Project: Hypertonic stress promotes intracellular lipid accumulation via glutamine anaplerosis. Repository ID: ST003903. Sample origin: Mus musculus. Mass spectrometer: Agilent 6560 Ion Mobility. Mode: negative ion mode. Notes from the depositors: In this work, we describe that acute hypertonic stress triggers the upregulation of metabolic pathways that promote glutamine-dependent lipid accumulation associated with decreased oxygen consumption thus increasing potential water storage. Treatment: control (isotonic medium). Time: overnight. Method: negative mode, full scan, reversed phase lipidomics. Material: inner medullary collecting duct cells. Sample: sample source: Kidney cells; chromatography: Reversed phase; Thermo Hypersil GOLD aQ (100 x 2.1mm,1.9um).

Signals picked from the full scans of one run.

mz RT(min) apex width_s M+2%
315.007 21.44 1.3e4 117 -
387.201 21.48 8.7e3 248 -
489.270 21.48 7.6e3 22 -
1067.069 21.51 9.9e3 396 -
239.005 21.51 8.0e3 6 -
391.006 21.53 2.0e4 443 -
276.996 21.54 1.9e4 296 -
264.991 21.54 1.5e4 33 -
819.048 21.54 1.3e4 440 -
265.008 21.54 1.1e4 25 -
543.026 21.56 1.4e4 81 -
279.004 21.56 1.1e4 10 -
154.993 21.56 7.7e3 9 -
242.991 21.58 1.6e4 78 -
254.988 21.58 1.6e4 55 -
185.027 21.58 1.1e4 238 -
202.994 21.58 7.6e3 43 -
441.011 21.59 1.5e4 393 -
411.013 21.63 1.5e4 98 -
461.018 21.63 1.4e4 114 -
229.007 21.64 9.0e3 113 -
305.006 21.68 1.5e4 60 -
251.001 21.68 1.2e4 7 -
313.238 21.68 8.4e3 122 -
231.003 21.69 1.2e4 34 -
1055.069 21.69 1.1e4 394 -
431.013 21.71 1.6e4 80 -
238.995 21.71 8.6e3 40 -
244.985 21.73 1.3e4 12 -
285.000 21.74 1.5e4 388 -
228.991 21.76 1.3e4 288 -
266.998 21.77 1.3e4 32 -
1047.064 21.77 9.9e3 400 -
255.003 21.79 1.1e4 11 -
373.186 21.79 9.5e3 182 -
336.999 21.81 1.5e4 18 -
335.006 21.81 1.4e4 75 -
304.997 21.81 1.3e4 14 -
337.027 21.81 1.2e4 18 -
943.058 21.81 1.1e4 74 -
